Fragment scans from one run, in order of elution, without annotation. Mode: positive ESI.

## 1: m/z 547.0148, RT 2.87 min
mz_array: [85.024, 86.020, 127.140, 139.003, 177.055, 191.012, 216.992, 235.003, 239.013, 257.024, 264.991, 267.008, 283.002, 285.021, 292.986, 293.180, 301.014, 310.998, 329.008, 336.977, 354.988, 372.998]
intensity_array: [4, 4, 5, 7, 11, 6, 32, 36, 23, 14, 10, 25, 34, 10, 16, 5, 16, 91, 40, 41, 99, 100]

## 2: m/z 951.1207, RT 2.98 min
mz_array: [362.077, 403.094, 456.118, 474.130, 492.140]
intensity_array: [22, 9, 5, 22, 100]

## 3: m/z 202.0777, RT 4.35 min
mz_array: [86.096, 132.101, 173.501, 173.518]
intensity_array: [100, 13, 10, 7]

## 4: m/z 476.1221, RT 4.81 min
mz_array: [112.120, 192.996, 209.026, 405.871, 422.017]
intensity_array: [5, 10, 100, 5, 6]

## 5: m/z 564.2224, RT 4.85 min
mz_array: [115.086, 160.005, 198.022, 244.101, 252.069, 270.079, 384.162, 402.173, 469.427, 561.311]
intensity_array: [6, 5, 100, 4, 13, 48, 8, 8, 5, 4]

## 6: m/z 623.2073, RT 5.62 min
mz_array: [146.060, 188.070, 205.097]
intensity_array: [11, 100, 10]

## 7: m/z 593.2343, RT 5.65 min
mz_array: [146.060, 155.070, 188.071, 205.098, 227.091, 269.081]
intensity_array: [9, 9, 100, 4, 14, 52]

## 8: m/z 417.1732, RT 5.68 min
mz_array: [191.104, 203.053, 237.110, 255.065, 255.119, 399.163, 417.177]
intensity_array: [13, 5, 100, 25, 6, 20, 5]

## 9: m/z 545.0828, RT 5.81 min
mz_array: [123.044, 173.961, 181.965, 190.033, 199.976, 215.971, 233.982, 246.992, 258.992, 275.992, 294.004, 513.577]
intensity_array: [18, 8, 7, 13, 11, 8, 16, 26, 10, 100, 9, 6]

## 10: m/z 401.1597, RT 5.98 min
mz_array: [87.482, 88.943, 122.595, 160.006, 172.784, 173.510, 198.022]
intensity_array: [5, 5, 5, 19, 5, 24, 100]

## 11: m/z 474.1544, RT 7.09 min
mz_array: [98.942, 161.137, 177.032, 179.033, 215.139, 329.157, 400.722]
intensity_array: [32, 36, 65, 75, 60, 100, 40]

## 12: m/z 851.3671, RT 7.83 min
mz_array: [173.132, 191.143, 203.053, 393.188, 437.178]
intensity_array: [6, 6, 100, 36, 49]

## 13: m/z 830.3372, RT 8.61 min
mz_array: [215.972, 223.005, 247.997, 250.065, 267.068, 268.075, 280.076, 282.055, 286.086, 292.076, 298.086, 308.071, 310.086, 322.086, 334.087, 335.094, 340.097, 346.086, 353.105, 376.098, 394.107, 412.118]
intensity_array: [11, 13, 29, 36, 36, 90, 18, 9, 14, 30, 20, 11, 22, 46, 39, 12, 26, 100, 17, 17, 18, 13]

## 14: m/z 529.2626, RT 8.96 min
mz_array: [86.095, 132.839, 137.059, 187.149, 367.213, 467.262, 511.252, 529.262]
intensity_array: [6, 5, 6, 6, 8, 23, 9, 100]

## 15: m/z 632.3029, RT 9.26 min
mz_array: [87.055, 151.038, 231.113, 259.108, 328.129, 331.061, 345.157, 373.151, 444.187, 543.896]
intensity_array: [7, 5, 34, 26, 12, 5, 6, 100, 12, 5]

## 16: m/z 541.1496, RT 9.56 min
mz_array: [121.028, 255.064, 267.065, 268.073, 269.081, 285.076, 295.097, 332.921, 373.073, 374.079, 375.088, 388.458, 405.092, 415.117, 436.292, 509.120, 541.150]
intensity_array: [7, 5, 9, 31, 14, 71, 60, 5, 7, 24, 10, 4, 7, 11, 4, 11, 100]

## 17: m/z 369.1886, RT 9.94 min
mz_array: [147.044, 175.039, 176.078, 189.091, 207.065, 207.136, 245.045, 301.241, 369.188]
intensity_array: [19, 48, 5, 5, 34, 6, 6, 5, 100]

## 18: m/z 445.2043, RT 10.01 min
mz_array: [81.069, 119.952, 177.161, 283.096, 326.705, 445.204]
intensity_array: [2, 3, 3, 12, 3, 100]

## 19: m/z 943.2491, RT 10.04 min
mz_array: [97.062, 114.923, 121.029, 121.945, 153.018, 179.033, 191.034, 195.028, 219.028, 249.039, 279.050, 297.060, 341.101, 367.082, 493.109, 497.348, 517.115, 601.135, 679.151]
intensity_array: [5, 5, 8, 5, 100, 9, 23, 11, 16, 8, 6, 6, 29, 8, 9, 5, 8, 31, 6]

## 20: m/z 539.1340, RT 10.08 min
mz_array: [121.027, 121.101, 251.179, 385.070, 386.080, 401.103, 501.193, 506.099, 521.123]
intensity_array: [6, 4, 4, 11, 14, 12, 5, 10, 100]

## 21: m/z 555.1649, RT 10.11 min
mz_array: [121.028, 267.065, 268.073, 269.081, 285.075, 295.096, 299.091, 299.130, 373.071, 387.087, 388.094, 389.102, 403.116, 415.118, 419.112, 523.138, 555.164]
intensity_array: [6, 6, 30, 24, 6, 60, 100, 4, 7, 16, 28, 8, 6, 8, 11, 15, 81]

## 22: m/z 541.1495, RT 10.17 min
mz_array: [255.065, 269.081, 295.097, 383.092, 398.115, 405.098, 415.118, 523.138]
intensity_array: [13, 78, 100, 25, 53, 4, 9, 9]

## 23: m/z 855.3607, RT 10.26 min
mz_array: [249.146, 293.135, 311.146, 353.157, 397.147, 437.214, 481.205]
intensity_array: [17, 34, 8, 19, 100, 9, 13]

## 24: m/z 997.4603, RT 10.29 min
mz_array: [395.197, 437.213, 477.246, 481.205, 539.246]
intensity_array: [5, 4, 22, 5, 100]

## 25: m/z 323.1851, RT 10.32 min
mz_array: [87.415, 93.678, 94.787, 113.059, 173.500, 173.519, 186.095]
intensity_array: [6, 6, 5, 100, 19, 11, 5]

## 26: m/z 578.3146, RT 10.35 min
mz_array: [147.043, 219.137, 415.354, 516.318, 519.099, 542.294, 560.303, 578.314]
intensity_array: [9, 3, 3, 4, 3, 11, 14, 100]

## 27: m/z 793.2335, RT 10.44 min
mz_array: [444.082, 459.107, 621.160, 793.230]
intensity_array: [5, 100, 10, 6]

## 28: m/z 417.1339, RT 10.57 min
mz_array: [255.065, 281.081, 362.721, 417.134]
intensity_array: [77, 100, 5, 10]

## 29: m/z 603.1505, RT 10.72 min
mz_array: [87.902, 121.028, 127.039, 174.160, 193.159, 269.081, 285.076, 295.096, 314.705, 391.081, 405.097, 411.454, 415.116, 541.150]
intensity_array: [5, 53, 6, 6, 9, 10, 41, 93, 6, 14, 100, 7, 14, 99]

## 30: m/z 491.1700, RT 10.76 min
mz_array: [98.930, 101.602, 107.344, 148.504, 148.515, 148.526, 148.537, 173.507, 179.349, 381.477, 473.160, 491.170]
intensity_array: [5, 7, 5, 6, 14, 6, 9, 15, 5, 5, 11, 100]

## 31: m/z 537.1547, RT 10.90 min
mz_array: [269.081, 346.357, 383.092, 398.115, 400.487, 424.184]
intensity_array: [98, 4, 67, 100, 5, 5]

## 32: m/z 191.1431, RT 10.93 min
mz_array: [81.666, 88.272, 106.065, 142.777, 148.506, 148.517, 149.120, 173.512]
intensity_array: [21, 24, 50, 22, 25, 42, 100, 64]

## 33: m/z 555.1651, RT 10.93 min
mz_array: [121.028, 255.065, 269.080, 281.080, 295.096, 299.055, 383.091, 398.114, 415.117]
intensity_array: [5, 9, 75, 4, 100, 4, 20, 41, 13]

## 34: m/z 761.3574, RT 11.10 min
mz_array: [182.197, 186.150, 285.095, 287.072, 345.079, 347.095, 599.303]
intensity_array: [4, 5, 14, 6, 30, 100, 41]

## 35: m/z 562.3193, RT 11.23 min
mz_array: [228.932, 236.075, 237.082, 268.103, 437.244, 462.269, 464.298, 472.288, 480.294, 482.308, 492.969, 498.307, 500.317, 508.289, 526.298, 544.309, 562.319]
intensity_array: [1, 1, 1, 1, 1, 1, 1, 1, 1, 1, 1, 1, 4, 3, 15, 14, 100]

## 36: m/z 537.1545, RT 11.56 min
mz_array: [246.196, 269.080, 385.109, 398.115, 417.095, 537.154]
intensity_array: [3, 8, 4, 7, 7, 100]

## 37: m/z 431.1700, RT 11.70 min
mz_array: [109.028, 146.152, 269.080, 389.350]
intensity_array: [15, 9, 100, 11]

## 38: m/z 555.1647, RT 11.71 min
mz_array: [121.028, 241.045, 245.048, 255.065, 268.073, 269.045, 269.081, 281.046, 281.080, 283.061, 293.082, 295.096, 299.091, 387.087, 388.097, 415.118, 417.101, 419.069, 435.109, 523.134, 537.116, 555.164]
intensity_array: [90, 6, 6, 24, 26, 20, 96, 6, 7, 7, 6, 100, 94, 10, 14, 11, 7, 9, 7, 7, 9, 47]

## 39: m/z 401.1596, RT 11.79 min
mz_array: [117.756, 119.049, 142.231, 169.981, 173.501, 173.521, 281.082, 283.539, 386.647]
intensity_array: [7, 100, 6, 6, 15, 10, 9, 6, 6]

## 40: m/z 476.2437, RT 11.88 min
mz_array: [80.604, 86.244, 173.500, 173.519, 195.285, 393.067, 476.243]
intensity_array: [3, 3, 16, 14, 3, 4, 100]

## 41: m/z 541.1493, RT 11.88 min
mz_array: [121.028, 255.065, 269.081, 295.097, 415.118, 421.129, 523.138]
intensity_array: [92, 100, 6, 88, 7, 4, 5]

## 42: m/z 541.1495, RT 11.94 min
mz_array: [121.028, 155.010, 255.065, 269.081, 295.096, 415.119, 421.128, 523.139]
intensity_array: [93, 7, 100, 7, 86, 6, 5, 5]

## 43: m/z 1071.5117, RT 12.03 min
mz_array: [299.200, 382.454, 443.242, 461.251, 503.262, 547.157, 547.252, 620.705, 714.682]
intensity_array: [10, 5, 6, 16, 100, 6, 69, 4, 5]

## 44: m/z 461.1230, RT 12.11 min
mz_array: [121.028, 204.898, 325.071, 425.101, 459.168]
intensity_array: [100, 6, 8, 10, 7]

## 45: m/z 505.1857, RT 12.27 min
mz_array: [110.918, 326.103, 369.763, 423.326, 487.172, 496.072, 505.185]
intensity_array: [3, 3, 3, 4, 10, 3, 100]

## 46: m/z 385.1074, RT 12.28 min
mz_array: [128.277, 173.502, 183.979, 362.620, 370.084, 385.107]
intensity_array: [5, 20, 5, 6, 32, 100]

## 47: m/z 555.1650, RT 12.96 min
mz_array: [121.028, 269.048, 269.081, 295.096, 415.118]
intensity_array: [52, 4, 100, 85, 6]

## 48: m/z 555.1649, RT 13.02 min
mz_array: [121.028, 255.065, 267.065, 269.081, 295.096, 357.824, 411.463, 415.118, 435.072, 435.134, 537.144]
intensity_array: [40, 6, 5, 100, 87, 4, 5, 10, 31, 6, 6]

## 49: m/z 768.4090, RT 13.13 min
mz_array: [134.019, 177.032, 231.044, 364.277, 397.307, 425.304, 464.297, 466.315, 482.309, 484.325, 500.319, 567.325, 585.336, 603.346, 639.348, 657.356, 675.369]
intensity_array: [4, 9, 8, 5, 8, 9, 9, 18, 36, 15, 28, 38, 100, 48, 5, 17, 6]

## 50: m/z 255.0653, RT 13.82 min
mz_array: [85.619, 119.451, 130.312, 166.166, 173.499, 173.518, 236.667, 239.732, 255.065]
intensity_array: [3, 3, 4, 3, 20, 22, 4, 3, 100]

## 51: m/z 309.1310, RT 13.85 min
mz_array: [133.101, 179.106, 193.121, 309.131]
intensity_array: [11, 100, 7, 42]

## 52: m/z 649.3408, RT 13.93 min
mz_array: [100.896, 349.376, 369.171, 487.288, 649.341]
intensity_array: [3, 3, 4, 45, 100]

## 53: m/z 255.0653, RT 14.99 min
mz_array: [81.228, 173.498, 173.516, 231.406, 255.065]
intensity_array: [4, 24, 41, 5, 100]

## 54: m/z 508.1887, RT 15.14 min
mz_array: [184.073, 223.064, 225.043, 299.062]
intensity_array: [100, 16, 10, 26]

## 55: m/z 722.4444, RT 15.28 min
mz_array: [160.103, 163.148, 191.179, 203.179, 205.195, 289.254, 411.363, 653.321]
intensity_array: [15, 18, 100, 45, 31, 20, 49, 20]

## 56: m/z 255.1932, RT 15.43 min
mz_array: [83.085, 93.070, 94.047, 95.085, 97.101, 107.085, 109.101, 121.102, 135.117, 149.132, 155.117, 216.840, 228.229]
intensity_array: [90, 53, 37, 47, 80, 40, 43, 40, 46, 34, 100, 37, 36]

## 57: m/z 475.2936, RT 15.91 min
mz_array: [251.047, 299.260, 304.263, 307.109, 363.173, 463.022]
intensity_array: [77, 6, 6, 100, 51, 5]

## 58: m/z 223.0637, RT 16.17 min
mz_array: [173.512, 185.576, 196.666, 209.011]
intensity_array: [100, 11, 11, 20]

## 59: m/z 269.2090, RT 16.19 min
mz_array: [110.578, 173.509, 226.062, 230.329, 254.057]
intensity_array: [14, 65, 100, 18, 94]

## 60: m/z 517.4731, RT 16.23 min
mz_array: [81.070, 123.116, 378.336, 444.383, 517.473]
intensity_array: [5, 58, 13, 100, 43]

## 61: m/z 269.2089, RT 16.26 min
mz_array: [181.068, 226.062, 254.057]
intensity_array: [16, 89, 100]

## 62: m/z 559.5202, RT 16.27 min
mz_array: [80.093, 101.081, 123.116, 420.385, 486.431, 559.519]
intensity_array: [4, 5, 35, 25, 100, 22]

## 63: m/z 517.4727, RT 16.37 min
mz_array: [123.116, 378.337, 444.384, 517.473]
intensity_array: [38, 18, 100, 38]

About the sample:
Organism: Sorghum bicolor
Mass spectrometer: Orbitrap Fusion
Study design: Sorghum root metabolomics in response to colonization by arbuscular mycorrhizal fungi. Two sorghum accessions were inoculated with different mycorrhizal species or a mixture, and compared with non-inoculated roots.
Method: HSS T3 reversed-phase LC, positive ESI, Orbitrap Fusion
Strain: accession PI56
Material: root
Dataset: Sorghum Root Metabolomics
MassIVE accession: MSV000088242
